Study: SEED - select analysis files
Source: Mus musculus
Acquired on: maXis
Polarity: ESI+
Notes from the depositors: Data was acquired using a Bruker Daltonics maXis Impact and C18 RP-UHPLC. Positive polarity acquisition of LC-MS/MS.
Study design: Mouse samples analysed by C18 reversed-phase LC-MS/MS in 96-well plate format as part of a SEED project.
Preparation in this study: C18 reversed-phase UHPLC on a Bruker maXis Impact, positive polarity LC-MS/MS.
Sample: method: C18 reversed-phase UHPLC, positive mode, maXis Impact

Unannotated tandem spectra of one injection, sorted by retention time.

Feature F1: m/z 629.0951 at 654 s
629.096[100],
226.950[11],
447.297[6],
355.072[5],
409.785[5],
380.251[4],
313.200[4],
506.335[4],
496.324[4],
505.342[4],
389.249[4],
627.411[3]

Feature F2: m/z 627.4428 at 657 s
158.965[100],
226.952[90],
380.244[57],
216.923[57],
624.033[49],
389.252[48],
505.329[48],
525.355[42],
622.418[40],
117.093[39],
90.978[39],
563.383[38],
467.313[34],
409.258[32],
496.329[32],
625.418[31],
331.207[29],
621.422[28],
447.292[27],
313.202[27],
157.103[23],
342.218[23]

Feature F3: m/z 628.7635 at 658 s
628.763[100],
226.953[7],
563.377[6],
505.334[6],
447.294[6],
158.966[6],
621.416[4],
467.311[4],
380.244[3],
389.253[3],
157.105[3],
162.998[3],
117.091[3],
175.132[3],
496.342[3],
218.921[2],
554.380[2],
603.405[2],
506.342[2],
99.080[2],
186.124[2],
400.266[2]

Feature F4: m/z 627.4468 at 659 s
226.950[100],
158.966[89],
438.287[81],
216.921[80],
389.250[75],
505.336[67],
563.375[56],
447.299[55],
409.271[48],
621.417[46],
438.798[44],
380.248[39],
331.212[38],
624.054[35],
564.378[34],
448.293[34],
117.091[32],
409.768[30],
313.201[30],
380.750[29]

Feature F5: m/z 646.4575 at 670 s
467.307[100],
505.334[96],
409.268[93],
447.290[89],
117.093[82],
226.955[78],
438.295[76],
563.383[71],
351.229[67],
313.200[63],
216.927[58],
643.427[54],
342.721[53],
380.246[51],
429.291[50],
218.918[46],
389.249[46],
175.133[45]

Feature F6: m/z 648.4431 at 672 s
648.444[100],
226.952[8],
158.965[8],
380.244[7],
447.296[6],
389.252[5],
621.419[4],
646.938[4],
186.124[4],
409.268[4],
438.284[4],
175.133[4],
646.421[3],
505.335[3],
313.202[3],
157.101[3],
216.922[2],
244.169[2],
90.979[2],
380.747[2],
467.307[2],
622.425[2],
117.090[2]

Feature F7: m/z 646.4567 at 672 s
447.297[100],
226.950[66],
467.310[56],
622.425[52],
505.343[51],
621.417[51],
380.247[49],
438.285[49],
563.372[46],
496.327[44],
313.201[38],
158.962[38],
306.891[38],
409.264[37],
233.176[32],
389.254[32],
215.147[31],
583.883[31]

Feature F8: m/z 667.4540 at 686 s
667.456[100],
226.951[42],
158.965[29],
447.291[9],
90.977[9],
352.838[6],
87.044[6],
467.306[6],
563.373[5],
664.452[5],
162.998[5],
117.092[4],
294.940[4],
389.252[4],
351.227[4],
505.334[4],
175.135[4],
648.440[3],
648.777[3],
227.958[3],
351.723[3]

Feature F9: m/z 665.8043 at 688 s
226.952[100],
158.965[70],
90.979[32],
663.434[28],
389.259[17],
175.133[17],
380.252[17],
87.045[13],
621.427[13],
438.288[13],
371.237[12],
447.301[12],
117.091[11],
409.269[11],
409.779[10],
646.432[10],
563.375[10],
467.305[10],
496.339[9]

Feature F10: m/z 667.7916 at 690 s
667.792[100],
226.952[33],
158.964[22],
90.977[7],
447.292[6],
389.250[6],
505.335[5],
87.045[5],
563.377[4],
438.290[4],
157.104[4],
467.313[4],
409.265[4],
313.203[3],
186.123[3],
175.137[3],
621.420[3],
496.341[3],
380.249[3],
525.349[3],
651.775[2],
371.242[2],
380.746[2],
648.125[2],
117.090[2],
322.208[2]

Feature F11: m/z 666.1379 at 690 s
226.952[100],
158.965[52],
90.977[23],
496.330[21],
621.420[17],
117.091[17],
447.289[17],
467.808[16],
467.309[15],
380.252[14],
438.792[13],
409.265[13],
371.244[13],
438.289[13],
563.378[12],
505.333[12],
389.257[11],
663.430[11],
175.132[11],
351.229[11],
87.045[10],
380.752[10],
215.146[9],
99.083[9]

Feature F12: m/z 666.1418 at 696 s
226.951[100],
158.964[54],
563.383[33],
447.296[31],
438.291[29],
90.978[27],
409.267[27],
505.333[26],
496.329[23],
117.091[22],
467.305[22],
621.421[19],
663.436[19],
495.264[18],
448.296[17],
467.813[17],
175.133[16],
389.251[16],
525.348[15],
157.104[15],
409.765[15],
551.324[15],
186.125[14],
641.429[13],
380.249[13],
157.123[12],
87.047[12],
81.033[11],
313.204[11],
99.080[11],
496.837[11],
294.939[10]

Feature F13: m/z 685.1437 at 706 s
226.954[100],
158.964[61],
87.046[60],
671.450[45],
90.979[45],
683.455[44],
243.943[40],
671.126[35],
216.927[34],
679.456[32],
554.377[28],
621.419[28],
371.240[27],
563.377[27],
242.929[26],
409.273[25],
438.287[23],
175.136[23],
230.987[23]

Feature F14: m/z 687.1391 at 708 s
687.138[100],
226.952[11],
685.430[7],
667.452[6],
203.129[4],
438.289[4],
380.246[4],
229.143[4],
447.297[3],
380.752[3],
496.828[3],
158.958[3],
466.801[3],
409.266[3],
679.454[3],
409.776[3],
667.791[3],
496.336[3],
87.046[3],
233.175[3],
467.310[3],
389.251[2],
163.000[2]

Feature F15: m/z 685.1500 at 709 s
226.952[100],
158.966[88],
447.294[75],
505.337[67],
389.253[65],
117.091[57],
621.415[57],
438.785[56],
496.339[55],
467.808[54],
683.444[48],
467.313[47],
670.785[46],
243.943[45],
409.772[45],
438.294[45],
409.269[40],
87.048[39],
380.749[39],
380.247[36],
186.125[32],
667.453[32],
90.977[31],
175.132[31],
496.845[30],
649.404[30],
554.874[30]

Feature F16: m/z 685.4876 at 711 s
621.423[100],
447.295[97],
87.046[95],
351.228[94],
380.243[88],
467.308[85],
438.293[85],
496.833[80],
438.795[79],
158.963[76],
157.122[76],
679.457[73],
525.359[71],
409.262[68],
117.092[60],
496.342[60],
497.330[59],
371.235[59],
671.115[59],
215.142[58],
682.451[54],
389.247[51],
622.422[51],
157.103[50],
226.950[49],
243.942[49],
683.454[47],
351.731[46],
563.374[43],
81.033[43],
505.331[41]

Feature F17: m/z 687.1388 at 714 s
687.139[100],
438.292[5],
447.293[3],
505.339[3],
389.248[3],
467.310[3],
409.272[3],
226.954[3],
380.246[3],
679.465[3],
563.379[3],
554.374[2],
87.046[2],
351.229[2],
621.419[2],
685.452[2],
496.836[2],
467.813[2],
496.334[2],
117.092[2],
408.256[2],
438.793[2],
342.223[2],
243.943[1],
371.244[1],
313.199[1],
487.327[1],
583.410[1],
380.741[1],
506.344[1],
158.967[1],
331.212[1]

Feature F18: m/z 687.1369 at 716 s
687.139[100],
438.288[6],
621.422[5],
467.312[4],
447.293[4],
158.965[3],
409.266[3],
496.336[3],
679.457[3],
389.254[3],
87.044[3],
525.356[2],
380.253[2],
563.375[2],
226.948[2],
351.220[2],
438.791[2],
564.377[2],
495.323[2],
117.091[2],
496.836[2],
497.337[1],
81.032[1],
313.201[1],
612.411[1],
685.430[1],
175.133[1],
115.075[1],
622.417[1],
448.299[1],
409.769[1]

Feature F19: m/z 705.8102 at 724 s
226.952[100],
705.803[98],
158.964[29],
687.132[19],
362.927[12],
90.976[12],
686.808[11],
87.045[10],
230.988[8],
690.486[7],
669.938[6],
216.923[6],
687.807[5]

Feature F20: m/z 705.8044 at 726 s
226.952[100],
705.805[92],
158.965[24],
87.046[23],
686.805[18],
294.938[10],
362.929[8],
687.143[8],
687.477[7],
227.955[6],
162.999[6],
216.926[6],
679.463[6],
90.976[6],
505.339[5],
467.316[5]
